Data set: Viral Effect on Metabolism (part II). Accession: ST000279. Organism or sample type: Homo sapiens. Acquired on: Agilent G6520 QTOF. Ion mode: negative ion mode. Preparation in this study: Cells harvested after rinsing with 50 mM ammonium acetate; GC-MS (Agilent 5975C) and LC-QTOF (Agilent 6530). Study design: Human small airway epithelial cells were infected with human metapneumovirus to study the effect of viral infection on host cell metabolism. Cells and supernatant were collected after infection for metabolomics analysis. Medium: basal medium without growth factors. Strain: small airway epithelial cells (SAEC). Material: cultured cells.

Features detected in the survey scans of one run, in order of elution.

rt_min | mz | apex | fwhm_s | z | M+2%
9.02 | 1020.332 | 2.2e3 | 47 | - | -
9.02 | 629.061 | 2.1e3 | 56 | - | -
9.02 | 501.171 | 2.0e3 | 47 | - | -
9.02 | 474.112 | 1.1e3 | 20 | - | -
9.02 | 579.155 | 1.1e3 | 10 | - | -
9.04 | 833.182 | 1.6e3 | 52 | - | -
9.04 | 236.063 | 1.4e3 | 12 | - | -
9.05 | 760.252 | 3.2e3 | 47 | 1 | -
9.05 | 631.058 | 2.0e3 | 55 | - | -
9.05 | 909.383 | 1.3e3 | 49 | - | -
9.05 | 732.186 | 1.1e3 | 34 | - | -
9.07 | 818.210 | 3.5e3 | 51 | - | -
9.09 | 1077.289 | 3.5e3 | 49 | - | -
9.09 | 577.110 | 2.1e3 | 47 | - | -
9.10 | 674.222 | 2.5e3 | 45 | - | -
9.10 | 364.116 | 1.8e3 | 40 | - | -
9.10 | 368.981 | 1.7e3 | 61 | - | -
9.10 | 650.302 | 1.5e3 | 44 | - | -
9.12 | 316.062 | 1.2e3 | 34 | - | -
9.14 | 318.041 | 1.6e3 | 33 | - | -
9.14 | 1136.250 | 1.6e3 | 46 | - | -
9.14 | 391.125 | 1.2e3 | 29 | - | -
9.14 | 430.966 | 1.1e3 | 16 | - | -
9.17 | 236.067 | 1.6e3 | 34 | - | -
9.17 | 532.062 | 1.2e3 | 39 | - | -
9.19 | 134.895 | 2.0e3 | 83 | - | -
9.19 | 474.105 | 1.4e3 | 14 | - | -
9.19 | 470.251 | 1.3e3 | 83 | - | -
9.20 | 472.100 | 2.9e3 | 38 | 1 | -
9.20 | 231.063 | 1.1e3 | 7 | - | -
9.22 | 186.043 | 2.4e3 | 76 | - | -
9.22 | 214.033 | 2.1e3 | 10 | - | -
9.22 | 137.035 | 1.7e3 | 27 | - | -
9.22 | 211.064 | 1.5e3 | 6 | - | -
9.24 | 161.995 | 1.5e3 | 36 | - | -
9.24 | 250.038 | 1.2e3 | 31 | - | -
9.25 | 241.092 | 1.5e3 | 26 | - | -
9.25 | 311.167 | 1.1e3 | 24 | - | -
9.27 | 180.999 | 2.2e3 | 30 | - | -
9.27 | 530.060 | 1.6e3 | 28 | - | -
9.27 | 379.046 | 1.2e3 | 9 | - | -
9.27 | 394.985 | 1.2e3 | 28 | - | -
9.29 | 236.068 | 1.5e3 | 8 | - | -
9.29 | 277.051 | 1.1e3 | 66 | - | -
9.30 | 687.020 | 1.3e3 | 58 | - | -
9.32 | 876.169 | 2.7e3 | 45 | - | -
9.32 | 1195.204 | 1.3e3 | 41 | - | -
9.34 | 214.038 | 2.3e3 | 5 | - | -
9.34 | 487.277 | 1.1e3 | 37 | - | -
9.35 | 199.804 | 1.6e3 | 63 | - | -
9.37 | 321.092 | 2.3e3 | 39 | - | -
9.37 | 265.146 | 1.1e3 | 9 | - | -
9.39 | 113.035 | 1.7e3 | 47 | - | -
9.39 | 1134.252 | 1.6e3 | 41 | - | -
9.40 | 388.120 | 2.5e3 | 32 | - | -
9.40 | 185.993 | 2.3e3 | 26 | - | -
9.40 | 689.016 | 1.8e3 | 51 | - | -
9.40 | 1078.290 | 1.5e3 | 48 | - | -
9.40 | 233.000 | 1.4e3 | 9 | - | -
9.40 | 474.112 | 1.3e3 | 17 | - | -
9.40 | 262.066 | 1.2e3 | 37 | - | -
9.40 | 316.059 | 1.1e3 | 9 | - | -
9.42 | 257.053 | 3.4e3 | 56 | - | -
9.42 | 989.086 | 2.4e3 | 32 | - | -
9.42 | 956.977 | 1.8e3 | 75 | - | -
9.42 | 268.801 | 1.7e3 | 10 | - | -
9.42 | 128.138 | 1.2e3 | 27 | - | -
9.42 | 391.126 | 1.1e3 | 19 | - | -
9.42 | 150.018 | 1.1e3 | 29 | - | -
9.44 | 1135.248 | 3.1e3 | 46 | - | -
9.44 | 672.049 | 2.6e3 | 33 | - | -
9.44 | 263.053 | 2.5e3 | 31 | - | -
9.44 | 214.042 | 1.9e3 | 9 | - | -
9.44 | 1051.042 | 1.8e3 | 28 | 1 | -
9.44 | 223.020 | 1.7e3 | 39 | - | -
9.44 | 146.982 | 1.5e3 | 30 | - | -
9.44 | 1047.045 | 1.5e3 | 27 | - | -
9.44 | 428.938 | 1.4e3 | 39 | - | -
9.44 | 618.086 | 1.1e3 | 41 | - | -
9.44 | 339.037 | 1.1e3 | 43 | - | -
9.44 | 446.073 | 1.1e3 | 17 | - | -
9.44 | 457.149 | 1.1e3 | 24 | - | -
9.45 | 129.040 | 3.2e3 | 27 | - | -
9.45 | 790.958 | 2.7e3 | 26 | 1 | 54
9.45 | 176.983 | 2.5e3 | 67 | - | -
9.45 | 1049.042 | 2.4e3 | 26 | - | -
9.45 | 231.061 | 2.2e3 | 18 | - | -
9.45 | 433.181 | 1.5e3 | 25 | - | -
9.45 | 447.183 | 1.3e3 | 15 | - | -
9.45 | 275.050 | 1.3e3 | 20 | - | -
9.45 | 189.009 | 1.2e3 | 8 | - | -
9.45 | 492.903 | 1.2e3 | 17 | - | -
9.45 | 266.804 | 1.1e3 | 20 | - | -
9.47 | 330.979 | 1.4e3 | 8 | - | -
9.47 | 744.968 | 1.3e3 | 44 | - | -
9.47 | 322.075 | 1.2e3 | 30 | - | -
9.47 | 587.073 | 1.2e3 | 27 | - | -
9.47 | 789.198 | 1.2e3 | 21 | - | -
9.49 | 1133.250 | 3.7e3 | 47 | - | -
9.49 | 160.842 | 3.0e3 | 60 | - | -
9.49 | 1193.206 | 2.6e3 | 37 | - | -
9.49 | 527.125 | 2.4e3 | 22 | - | -
9.49 | 934.126 | 2.3e3 | 34 | - | -
9.49 | 786.963 | 2.2e3 | 25 | - | -
9.49 | 432.947 | 1.9e3 | 34 | - | -
9.49 | 518.185 | 1.4e3 | 24 | - | -
9.49 | 992.085 | 1.4e3 | 29 | - | -
9.49 | 498.369 | 1.2e3 | 11 | - | -
9.49 | 520.169 | 1.1e3 | 13 | - | -
9.49 | 388.820 | 1.1e3 | 17 | - | -
9.49 | 949.099 | 1.1e3 | 49 | - | -
9.50 | 94.925 | 3.2e3 | 29 | - | -
9.50 | 729.239 | 2.5e3 | 21 | 1 | 47
9.50 | 235.075 | 2.3e3 | 52 | - | -
9.50 | 1137.247 | 1.4e3 | 42 | - | -
9.50 | 734.997 | 1.3e3 | 32 | - | -
9.50 | 590.255 | 1.2e3 | 47 | - | -
9.50 | 677.040 | 1.1e3 | 31 | - | -
9.50 | 730.007 | 1.1e3 | 29 | - | -
9.52 | 788.960 | 3.6e3 | 26 | - | -
9.52 | 197.807 | 3.0e3 | 68 | - | -
9.52 | 118.970 | 1.6e3 | 31 | - | -
9.52 | 174.106 | 1.6e3 | 19 | - | -
9.52 | 211.070 | 1.5e3 | 10 | - | -
9.52 | 908.056 | 1.4e3 | 42 | - | -
9.52 | 1107.002 | 1.3e3 | 25 | - | -
9.52 | 780.028 | 1.3e3 | 122 | - | -
9.52 | 471.925 | 1.2e3 | 24 | - | -
9.54 | 957.970 | 3.0e3 | 73 | - | -
9.54 | 195.811 | 2.6e3 | 66 | - | -
9.54 | 935.122 | 2.5e3 | 39 | - | -
9.54 | 1191.209 | 2.0e3 | 39 | 1 | -
9.54 | 434.945 | 1.7e3 | 30 | - | -
9.54 | 529.116 | 1.6e3 | 21 | - | -
9.54 | 152.938 | 1.5e3 | 49 | - | -
9.54 | 1010.028 | 1.5e3 | 33 | - | -
9.54 | 89.025 | 1.3e3 | 47 | - | -
9.54 | 419.080 | 1.1e3 | 9 | - | -
9.54 | 484.898 | 1.1e3 | 23 | - | -
9.55 | 411.047 | 2.3e3 | 35 | - | -
9.55 | 305.022 | 1.6e3 | 26 | - | -
9.55 | 635.069 | 1.6e3 | 41 | - | -
9.55 | 746.975 | 1.4e3 | 25 | - | -
9.55 | 732.003 | 1.4e3 | 28 | - | -
9.55 | 1108.998 | 1.3e3 | 25 | - | -
9.55 | 990.090 | 1.1e3 | 36 | - | -
9.55 | 1194.210 | 1.1e3 | 42 | - | -
9.55 | 329.087 | 1.1e3 | 7 | - | -
9.70 | 940.001 | 3.6e3 | 3 | - | -
9.70 | 337.235 | 3.5e3 | 9 | - | -
9.70 | 311.168 | 3.1e3 | 5 | - | -
9.70 | 365.267 | 2.4e3 | 9 | - | -
9.70 | 231.062 | 2.0e3 | 26 | - | -
9.70 | 1010.028 | 2.0e3 | 30 | - | -
9.70 | 732.005 | 1.7e3 | 21 | - | -
9.70 | 605.998 | 1.7e3 | 5 | - | -
9.70 | 969.001 | 1.5e3 | 4 | - | -
9.70 | 146.047 | 1.3e3 | 23 | - | -
9.70 | 990.090 | 1.3e3 | 23 | - | -
9.70 | 330.980 | 1.2e3 | 28 | - | -
9.70 | 494.964 | 1.2e3 | 8 | - | -
9.70 | 265.148 | 1.1e3 | 17 | - | -
9.70 | 994.079 | 1.1e3 | 24 | - | -
9.72 | 218.103 | 3.6e3 | 21 | - | -
9.72 | 274.051 | 2.5e3 | 22 | - | -
9.72 | 1030.013 | 2.2e3 | 231 | - | -
9.72 | 248.043 | 2.1e3 | 24 | - | -
9.72 | 174.106 | 1.8e3 | 21 | - | -
9.72 | 1047.044 | 1.8e3 | 23 | - | -
9.72 | 470.252 | 1.2e3 | 41 | - | -
9.74 | 411.047 | 2.8e3 | 20 | - | -
9.74 | 118.970 | 2.3e3 | 30 | - | -
9.74 | 211.068 | 1.9e3 | 12 | - | -
9.74 | 631.058 | 1.8e3 | 26 | - | -
9.74 | 414.141 | 1.7e3 | 15 | - | -
9.74 | 906.877 | 1.4e3 | 19 | - | -
9.74 | 486.895 | 1.4e3 | 19 | - | -
9.74 | 644.797 | 1.3e3 | 18 | - | -
9.74 | 134.896 | 1.3e3 | 14 | - | -
9.74 | 931.362 | 1.2e3 | 43 | - | -
9.74 | 141.124 | 1.2e3 | 10 | - | -
9.74 | 447.181 | 1.1e3 | 6 | - | -
9.75 | 935.123 | 3.2e3 | 25 | - | -
9.75 | 160.842 | 3.0e3 | 21 | - | -
9.75 | 786.963 | 2.4e3 | 21 | - | -
9.75 | 209.075 | 2.2e3 | 22 | - | -
9.75 | 846.920 | 2.2e3 | 20 | - | -
9.75 | 185.993 | 2.1e3 | 29 | - | -
9.75 | 844.928 | 1.6e3 | 21 | - | -
9.75 | 131.045 | 1.6e3 | 8 | - | -
9.75 | 276.049 | 1.4e3 | 22 | - | -
9.75 | 309.079 | 1.3e3 | 11 | - | -
9.75 | 789.195 | 1.2e3 | 24 | - | -
9.75 | 428.938 | 1.2e3 | 21 | - | -
9.75 | 646.794 | 1.1e3 | 17 | - | -
9.77 | 649.302 | 3.2e3 | 48 | - | -
9.77 | 571.102 | 2.6e3 | 28 | - | -
9.77 | 526.882 | 2.3e3 | 20 | - | -
9.77 | 263.053 | 2.3e3 | 19 | - | -
9.77 | 529.120 | 1.4e3 | 14 | - | -
